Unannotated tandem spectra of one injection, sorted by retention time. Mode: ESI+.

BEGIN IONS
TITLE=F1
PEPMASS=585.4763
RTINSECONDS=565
107.090 64
109.117 54
176.061 52
200.143 79
202.160 48
240.194 81
268.206 82
286.245 88
287.251 58
298.254 179
299.261 56
301.218 48
310.191 50
331.163 60
366.327 51
384.309 55
384.336 77
394.337 49
396.323 144
396.375 52
398.326 62
406.346 154
407.350 62
499.391 318
500.412 102
582.569 58
583.346 54
583.487 999
END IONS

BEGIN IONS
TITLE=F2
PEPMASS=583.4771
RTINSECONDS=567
119.075 214
133.096 209
164.931 214
174.112 211
176.068 226
184.891 278
190.090 258
202.158 229
207.180 258
215.033 197
228.181 214
270.219 211
286.258 209
287.263 206
298.257 252
299.189 223
302.242 521
303.225 999
304.231 423
499.334 246
499.403 388
500.400 298
568.433 197
581.264 293
581.484 240
581.573 492
END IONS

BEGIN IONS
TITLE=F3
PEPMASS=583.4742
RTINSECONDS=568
135.007 166
226.954 223
273.162 171
286.269 169
298.231 181
301.214 497
302.209 171
303.231 999
304.228 259
323.201 174
325.209 181
499.413 443
539.406 223
581.604 171
END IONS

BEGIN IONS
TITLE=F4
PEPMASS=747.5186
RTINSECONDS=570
135.105 26
136.123 26
184.072 32
265.249 23
301.208 42
323.217 28
325.207 24
327.155 60
327.224 999
328.227 194
369.348 27
398.277 29
401.237 31
419.169 39
419.251 554
420.184 23
420.259 119
421.240 48
437.196 42
437.254 142
438.251 27
438.289 38
603.515 73
603.544 99
604.526 61
605.532 51
701.508 253
702.508 94
END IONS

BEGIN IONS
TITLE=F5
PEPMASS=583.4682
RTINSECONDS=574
95.088 409
158.969 423
175.038 525
176.069 330
208.209 767
226.198 316
262.197 335
264.929 311
286.263 353
294.181 423
301.214 999
302.216 985
305.238 400
529.390 734
581.570 916
END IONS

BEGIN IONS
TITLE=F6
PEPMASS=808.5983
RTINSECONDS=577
133.104 37
145.108 47
146.984 142
154.958 38
184.033 51
184.075 999
185.079 71
185.993 52
200.953 43
226.952 48
270.979 61
312.057 37
313.278 42
323.194 96
325.207 44
441.226 37
486.264 175
488.237 40
621.492 43
622.459 59
622.516 53
625.510 41
640.513 48
672.621 292
673.626 140
674.536 51
749.516 50
808.604 59
END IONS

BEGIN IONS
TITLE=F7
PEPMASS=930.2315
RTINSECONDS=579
176.070 42
216.928 55
225.050 61
226.949 88
299.035 80
300.039 42
309.124 44
324.883 55
355.067 100
356.062 52
357.066 92
359.036 65
359.986 43
360.028 108
362.911 53
371.100 48
373.097 42
374.102 41
432.081 41
438.157 43
447.094 45
561.442 49
672.621 43
709.409 43
718.155 43
927.692 47
928.708 86
930.227 999
END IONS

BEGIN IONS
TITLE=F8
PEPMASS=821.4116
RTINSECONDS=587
146.983 24
156.143 23
157.135 33
158.103 34
158.965 29
226.959 31
685.299 61
685.431 999
686.264 23
686.327 72
686.441 533
687.443 109
688.437 28
688.486 27
703.460 25
726.464 27
727.475 23
754.529 21
819.642 23
819.679 28
END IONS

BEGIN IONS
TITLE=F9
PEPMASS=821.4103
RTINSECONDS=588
146.976 75
158.190 46
158.969 59
184.075 53
278.283 52
325.200 85
378.879 51
420.277 56
682.582 53
685.260 122
685.443 999
686.283 75
686.342 60
686.433 685
687.436 145
695.461 90
755.540 45
799.714 43
819.672 99
END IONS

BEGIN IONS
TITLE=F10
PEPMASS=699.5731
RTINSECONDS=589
147.127 15
158.959 26
196.087 17
226.951 47
277.180 15
293.198 17
325.215 28
350.919 15
416.313 31
567.400 13
696.624 17
697.489 17
697.554 31
699.571 999
END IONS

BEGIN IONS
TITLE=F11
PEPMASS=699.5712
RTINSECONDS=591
95.094 14
132.975 18
158.964 27
166.169 12
184.071 12
226.871 13
226.950 66
293.165 23
293.206 20
339.212 13
353.233 12
497.265 12
645.386 16
699.571 999
END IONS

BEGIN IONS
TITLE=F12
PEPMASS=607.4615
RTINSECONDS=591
135.004 87
164.928 105
167.059 97
226.942 57
239.097 105
299.053 77
325.212 999
326.144 54
326.197 147
327.226 901
328.220 82
329.230 103
355.010 42
355.042 54
355.075 52
418.996 72
592.592 54
END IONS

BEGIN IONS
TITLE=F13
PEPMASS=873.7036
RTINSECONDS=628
146.961 32
205.078 33
213.103 33
216.917 52
226.941 124
270.985 45
293.949 36
314.997 32
334.889 30
526.245 81
535.096 31
621.460 52
745.497 31
804.449 104
804.487 99
805.378 46
805.534 76
805.609 30
806.480 42
808.515 30
829.965 31
871.692 40
873.709 999
END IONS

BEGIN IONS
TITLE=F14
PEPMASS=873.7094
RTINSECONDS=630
146.987 57
158.965 77
184.894 27
216.928 31
226.948 132
270.985 42
300.007 32
344.891 32
477.141 35
526.229 41
526.272 58
587.422 28
614.161 28
622.512 28
741.565 28
746.491 34
804.414 54
804.497 116
805.477 57
806.461 32
806.512 34
809.590 35
871.713 35
873.704 999
END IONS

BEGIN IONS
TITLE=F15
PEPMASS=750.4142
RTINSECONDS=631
148.946 29
216.916 31
226.952 58
233.056 34
270.981 51
436.413 28
546.988 29
597.490 27
617.513 29
678.606 81
679.627 42
685.423 39
686.571 28
686.634 75
693.277 35
693.321 33
695.330 27
709.383 999
710.270 67
710.386 522
711.200 34
711.266 44
711.385 489
712.278 45
712.390 250
713.398 31
748.582 27
750.422 93
END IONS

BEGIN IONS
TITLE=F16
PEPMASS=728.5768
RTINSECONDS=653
184.057 46
184.076 110
226.948 73
315.027 43
322.923 45
331.184 131
367.326 52
410.001 43
660.358 45
660.471 83
660.588 999
661.590 514
662.503 63
662.553 97
662.602 330
663.590 48
685.419 185
686.449 76
725.589 45
725.748 52
END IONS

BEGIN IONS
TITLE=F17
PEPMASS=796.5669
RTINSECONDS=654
109.103 62
146.981 47
158.967 57
216.878 47
226.953 102
563.405 62
593.435 50
593.508 76
660.378 80
660.418 51
660.484 132
660.588 999
661.525 120
661.578 435
662.522 57
662.600 313
663.588 77
663.632 62
END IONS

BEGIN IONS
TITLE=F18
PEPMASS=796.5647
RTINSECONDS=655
158.000 52
158.964 48
303.001 54
426.825 63
524.264 50
593.101 55
593.492 52
660.458 88
660.590 999
661.442 110
661.589 449
662.502 59
662.597 229
663.594 65
END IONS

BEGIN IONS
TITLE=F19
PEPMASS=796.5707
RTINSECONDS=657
146.984 56
158.966 83
200.957 80
218.923 60
226.956 71
387.174 53
592.522 60
593.495 60
660.585 999
661.594 546
662.510 71
662.602 290
663.608 98
793.518 64
END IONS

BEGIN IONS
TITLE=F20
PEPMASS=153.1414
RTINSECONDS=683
111.100 59
125.113 45
153.142 999
END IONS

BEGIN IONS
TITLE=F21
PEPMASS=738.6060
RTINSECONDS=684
138.976 55
221.104 43
298.953 46
467.100 46
670.454 101
670.532 132
670.615 999
671.620 368
672.578 76
672.629 79
673.502 82
673.634 47
674.542 145
674.603 335
675.627 52
736.629 92
736.768 61
END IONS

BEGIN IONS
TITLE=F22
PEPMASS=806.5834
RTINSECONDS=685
146.981 107
184.065 117
185.080 59
226.950 101
307.229 56
341.094 56
468.204 57
528.237 59
547.023 58
621.485 201
670.485 88
670.548 377
670.616 999
671.533 89
671.625 337
672.590 98
672.634 71
674.484 69
674.597 431
675.612 164
756.776 56
757.742 90
786.764 55
787.670 54
787.800 73
804.423 64
804.487 105
804.803 76
END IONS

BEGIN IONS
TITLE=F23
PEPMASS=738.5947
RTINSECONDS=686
148.957 40
164.009 69
367.286 37
468.971 33
670.606 999
671.603 432
672.607 85
672.646 79
674.607 381
735.582 39
END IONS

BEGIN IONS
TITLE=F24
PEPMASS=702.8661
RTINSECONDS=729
151.977 34
158.967 383
159.973 38
184.081 45
200.955 38
216.925 37
226.955 999
227.946 52
294.939 220
337.221 54
360.944 49
362.895 44
362.925 135
430.907 71
END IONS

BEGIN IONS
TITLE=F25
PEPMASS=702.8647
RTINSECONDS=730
158.969 400
176.969 30
184.047 25
184.074 150
200.959 31
216.910 37
226.850 26
226.952 999
227.945 80
242.894 22
294.876 28
294.937 96
335.218 34
362.873 49
362.897 49
362.928 159
366.097 23
430.921 44
551.225 22
END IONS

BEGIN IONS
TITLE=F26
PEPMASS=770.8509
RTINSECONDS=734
158.966 159
184.073 29
226.952 999
227.956 43
294.937 56
341.308 24
362.924 206
430.910 92
498.891 22
627.539 37
END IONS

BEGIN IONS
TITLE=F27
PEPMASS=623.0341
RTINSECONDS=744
185.952 40
250.924 45
266.925 40
287.951 54
289.943 118
290.924 71
292.921 46
329.953 55
331.955 138
333.948 66
351.962 55
352.952 76
353.953 51
393.972 254
395.970 78
411.982 49
413.962 78
415.971 140
455.992 178
457.981 71
475.991 219
477.990 454
478.988 47
540.008 999
541.003 138
558.018 338
559.007 45
623.032 822
END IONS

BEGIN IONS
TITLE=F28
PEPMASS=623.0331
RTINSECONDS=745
125.993 78
287.946 77
289.936 60
290.925 51
291.940 66
329.960 61
331.954 148
351.958 129
352.953 58
353.955 67
371.966 59
373.958 59
393.968 248
394.968 49
395.973 51
411.982 51
413.977 207
415.971 144
455.985 158
457.985 57
475.994 306
477.986 386
478.979 71
540.002 999
541.007 129
558.018 345
559.024 78
623.034 961
END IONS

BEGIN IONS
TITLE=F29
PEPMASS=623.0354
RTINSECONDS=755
125.994 61
245.936 39
269.936 44
287.953 39
289.942 93
291.934 39
331.955 108
333.947 45
349.962 43
351.960 110
352.948 36
353.956 62
373.967 52
393.967 233
395.971 57
413.980 138
415.971 197
455.984 192
457.985 64
475.995 237
477.990 386
478.996 43
540.005 999
541.008 152
558.018 433
559.023 43
602.019 54
623.035 887
END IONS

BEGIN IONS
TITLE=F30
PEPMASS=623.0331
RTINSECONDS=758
204.979 41
267.941 38
269.938 66
274.936 40
287.948 59
289.942 73
290.933 78
291.938 42
309.952 57
331.954 124
333.941 50
351.961 100
353.953 63
373.962 54
393.969 230
395.964 51
413.973 168
415.974 160
455.989 217
457.993 52
475.995 281
477.991 443
478.991 71
540.007 999
541.013 134
558.015 362
559.024 43
623.031 854
END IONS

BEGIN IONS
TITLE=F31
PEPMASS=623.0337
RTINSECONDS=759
125.994 49
204.977 57
247.925 42
269.940 45
287.949 63
289.941 100
290.937 44
291.940 43
309.943 42
331.952 134
349.969 50
351.961 100
353.954 77
373.963 52
391.956 44
391.974 46
393.973 292
413.973 162
415.969 178
455.987 230
457.982 75
475.996 237
477.990 433
540.005 999
541.008 145
558.018 373
602.033 53
623.031 921
END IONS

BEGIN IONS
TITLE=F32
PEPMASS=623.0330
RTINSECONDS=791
125.994 59
245.940 46
269.940 55
289.945 92
290.930 40
309.956 48
311.949 39
329.960 54
331.954 142
349.965 40
351.963 100
353.957 47
371.970 41
373.959 39
393.972 236
395.971 56
413.977 148
415.970 179
455.988 237
457.986 75
475.995 286
477.988 412
478.994 44
540.008 999
541.003 158
558.016 315
559.019 54
623.032 780
END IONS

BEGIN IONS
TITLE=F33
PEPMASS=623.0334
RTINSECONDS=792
125.995 48
269.942 42
287.945 56
289.946 92
290.929 46
291.938 50
329.965 40
331.954 147
333.951 47
349.962 37
351.960 100
352.950 45
353.957 56
373.966 56
393.971 264
395.965 53
411.985 48
413.977 166
415.972 188
455.989 213
457.984 73
475.996 285
477.989 298
478.989 50
540.006 999
540.997 86
558.018 338
623.033 847
END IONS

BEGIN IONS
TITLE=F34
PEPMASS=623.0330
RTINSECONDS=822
204.974 42
245.938 48
269.940 47
287.946 69
289.947 57
290.925 57
291.939 45
329.955 72
331.955 156
333.953 77
351.960 96
353.960 61
393.971 279
395.965 51
413.974 172
415.975 155
416.959 44
455.988 241
457.981 90
475.995 285
477.990 466
478.982 67
496.001 45
540.005 999
541.005 148
558.015 352
559.022 46
623.030 839
END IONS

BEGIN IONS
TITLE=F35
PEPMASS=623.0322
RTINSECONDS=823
204.977 39
245.940 52
248.984 49
269.939 53
274.930 37
287.949 49
289.943 92
290.929 50
291.938 49
331.954 125
349.968 48
351.958 88
353.954 49
371.964 40
393.971 252
395.971 46
413.971 156
415.970 154
455.983 230
457.989 57
475.994 253
477.992 393
478.986 61
540.006 999
541.003 128
558.020 383
559.028 37
623.031 873
END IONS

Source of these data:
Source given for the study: animalia
Mass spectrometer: maXis
Preparation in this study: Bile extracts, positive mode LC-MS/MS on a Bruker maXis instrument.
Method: positive mode LC-MS/MS, maXis
Material: bile
Title: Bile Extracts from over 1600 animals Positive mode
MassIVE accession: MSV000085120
